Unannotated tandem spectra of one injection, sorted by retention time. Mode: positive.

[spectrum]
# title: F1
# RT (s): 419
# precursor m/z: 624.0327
mass/charge;height
351.959;2.2
393.969;3.5
413.975;3.1
415.971;2.3
455.985;3.2
475.992;3.2
477.988;5.4
540.005;13.3
558.016;4.7
622.029;100.0

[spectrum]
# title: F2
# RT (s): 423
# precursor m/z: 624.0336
mass/charge;height
331.953;2.1
393.969;3.5
413.978;2.2
455.987;2.6
475.992;3.4
477.989;5.2
540.006;13.2
558.016;3.9
622.029;100.0
624.034;2.2

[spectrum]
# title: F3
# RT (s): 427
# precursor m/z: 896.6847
mass/charge;height
110.073;39.3
120.082;66.4
129.102;100.0
132.081;34.4
136.076;52.3
187.106;48.0
216.108;34.4
227.105;33.9
263.105;36.9
473.270;34.7

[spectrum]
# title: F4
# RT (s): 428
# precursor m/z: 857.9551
mass/charge;height
120.080;81.4
129.102;96.5
130.063;33.4
132.078;26.9
136.076;63.9
159.091;100.0
213.086;33.7
226.155;34.3
227.101;27.9
240.138;25.1

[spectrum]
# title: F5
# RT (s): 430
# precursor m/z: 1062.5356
mass/charge;height
104.049;25.0
120.081;44.1
129.103;100.0
136.076;70.5
159.088;28.9
169.098;24.3
185.128;26.2
186.122;24.5
299.171;29.7
507.262;34.4

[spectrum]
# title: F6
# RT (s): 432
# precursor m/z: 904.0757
mass/charge;height
110.072;29.3
120.081;54.7
129.105;43.4
130.066;34.8
136.077;88.3
155.079;31.6
159.092;100.0
213.086;54.3
226.150;29.5
268.163;35.8

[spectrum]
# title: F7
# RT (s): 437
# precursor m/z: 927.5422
mass/charge;height
120.080;56.6
129.102;100.0
130.086;29.5
136.075;67.5
155.079;36.2
159.090;69.6
171.079;32.7
212.109;36.0
229.117;30.9
250.121;28.8

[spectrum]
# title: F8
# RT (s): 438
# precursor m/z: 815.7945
mass/charge;height
120.081;100.0
129.102;92.8
130.064;32.4
136.078;39.6
173.129;51.7
183.148;43.2
201.120;47.0
226.121;32.4
232.132;35.0
622.028;41.7

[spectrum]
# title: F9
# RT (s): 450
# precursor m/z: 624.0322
mass/charge;height
331.954;2.1
393.970;3.5
415.972;2.0
455.985;3.3
475.992;3.0
477.988;5.7
540.005;12.4
558.016;4.5
622.029;100.0
624.033;2.3

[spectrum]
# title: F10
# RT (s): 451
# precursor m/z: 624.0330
mass/charge;height
393.969;3.1
415.972;2.1
455.987;3.3
475.992;2.5
477.988;4.5
540.005;12.3
558.016;4.3
622.029;100.0
624.033;2.3

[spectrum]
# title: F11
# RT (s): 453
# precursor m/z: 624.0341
mass/charge;height
331.953;2.2
393.969;3.8
413.975;2.4
415.972;2.4
455.986;2.9
475.992;3.8
477.989;4.9
540.006;13.5
558.015;4.6
622.029;100.0

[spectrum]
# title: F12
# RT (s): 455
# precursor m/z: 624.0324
mass/charge;height
393.969;3.3
413.974;2.0
455.986;3.3
475.993;3.6
477.988;5.7
540.005;14.2
558.015;4.5
622.029;100.0
624.034;2.5

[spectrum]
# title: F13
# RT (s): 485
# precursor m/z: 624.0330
mass/charge;height
393.969;3.7
415.971;2.5
455.985;3.3
475.992;3.1
477.987;5.2
540.005;12.4
558.014;4.4
622.029;100.0
624.032;2.2

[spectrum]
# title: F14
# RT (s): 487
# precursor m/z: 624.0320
mass/charge;height
393.970;3.3
455.985;3.3
475.992;2.7
477.988;5.0
540.005;13.4
558.015;4.6
622.029;100.0
624.031;2.4

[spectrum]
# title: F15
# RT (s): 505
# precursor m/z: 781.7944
mass/charge;height
120.080;100.0
136.074;25.0
159.096;21.8
170.055;22.5
173.130;25.5
183.107;25.0
184.075;32.4
201.118;23.5
211.139;30.7
261.150;23.1

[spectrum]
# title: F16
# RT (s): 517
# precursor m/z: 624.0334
mass/charge;height
393.970;2.5
413.976;2.1
455.986;2.6
475.992;3.4
477.989;4.8
540.005;11.5
541.008;2.2
558.015;4.4
622.029;100.0
624.032;2.5

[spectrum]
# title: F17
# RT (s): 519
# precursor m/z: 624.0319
mass/charge;height
331.952;2.1
393.969;3.3
413.975;2.1
455.986;2.8
475.993;3.5
477.988;5.6
540.004;12.7
558.015;4.5
622.029;100.0
624.032;2.4

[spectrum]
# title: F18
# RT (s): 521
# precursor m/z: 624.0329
mass/charge;height
393.970;2.8
455.986;2.6
475.991;3.4
477.988;5.3
540.005;12.2
558.015;3.7
622.029;100.0
624.033;2.5

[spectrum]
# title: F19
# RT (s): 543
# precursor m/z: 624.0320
mass/charge;height
393.969;3.1
413.975;2.0
415.972;2.4
455.986;3.1
475.992;3.4
477.987;5.4
540.005;12.3
558.016;3.8
622.029;100.0
624.034;2.1

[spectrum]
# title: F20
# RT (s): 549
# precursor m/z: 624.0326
mass/charge;height
393.970;3.2
413.976;2.3
415.971;2.8
455.987;2.6
475.992;3.3
477.987;4.6
540.005;12.3
558.014;4.2
622.029;100.0
624.032;2.3

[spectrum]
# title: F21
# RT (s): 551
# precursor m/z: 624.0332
mass/charge;height
393.970;3.7
413.976;2.6
455.986;3.2
475.993;2.8
477.988;6.1
540.005;13.5
541.007;2.7
558.014;5.7
622.029;100.0
624.034;2.2

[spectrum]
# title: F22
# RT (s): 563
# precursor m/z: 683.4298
mass/charge;height
115.087;13.9
120.079;12.5
128.080;13.2
146.088;12.5
201.179;13.4
244.298;11.6
383.166;18.7
570.799;11.8
586.805;13.4
683.433;100.0

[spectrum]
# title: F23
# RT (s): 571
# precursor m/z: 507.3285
mass/charge;height
144.077;7.8
188.016;9.3
245.811;8.2
277.854;7.2
301.214;7.9
350.978;7.5
355.130;7.3
498.382;7.8
505.516;7.9
507.327;100.0

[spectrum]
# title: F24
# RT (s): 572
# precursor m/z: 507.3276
mass/charge;height
116.055;10.6
179.107;8.7
204.054;9.3
276.104;9.0
282.074;8.9
301.134;11.5
410.947;11.2
469.275;9.0
479.766;9.0
507.327;100.0

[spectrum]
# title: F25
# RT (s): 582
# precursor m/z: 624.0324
mass/charge;height
393.969;3.0
413.976;2.7
455.985;2.7
475.992;3.0
477.988;5.0
540.005;13.0
558.016;4.4
622.029;100.0
624.034;2.6

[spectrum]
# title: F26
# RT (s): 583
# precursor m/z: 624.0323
mass/charge;height
393.970;3.5
413.975;2.3
415.973;2.1
455.986;2.3
475.991;3.5
477.987;5.3
540.005;13.4
558.016;4.9
622.029;100.0
624.032;2.7

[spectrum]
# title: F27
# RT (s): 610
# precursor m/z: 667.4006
mass/charge;height
160.962;8.1
250.995;8.2
299.116;8.9
355.176;8.2
368.153;9.0
459.704;8.8
520.812;11.7
622.027;100.0
623.021;23.6
667.399;44.9

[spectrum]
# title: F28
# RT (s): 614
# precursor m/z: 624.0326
mass/charge;height
393.970;3.4
415.973;2.4
475.992;3.6
477.988;6.4
540.004;12.2
558.014;4.5
622.029;100.0
624.032;2.7

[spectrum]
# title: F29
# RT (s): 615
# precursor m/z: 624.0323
mass/charge;height
331.952;2.8
393.969;4.1
415.972;2.4
455.986;2.5
475.993;3.7
477.987;5.8
540.006;13.5
558.015;3.5
622.029;100.0
624.034;2.7

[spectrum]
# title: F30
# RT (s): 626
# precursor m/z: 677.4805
mass/charge;height
158.991;15.2
184.891;12.8
194.090;12.4
223.118;13.6
274.982;13.0
288.892;12.6
466.759;13.4
481.849;13.4
484.690;11.8
677.475;100.0

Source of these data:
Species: Homo sapiens
MS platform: maXis
Material: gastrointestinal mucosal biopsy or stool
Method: aqueous extract, maXis
Title: Human dataset
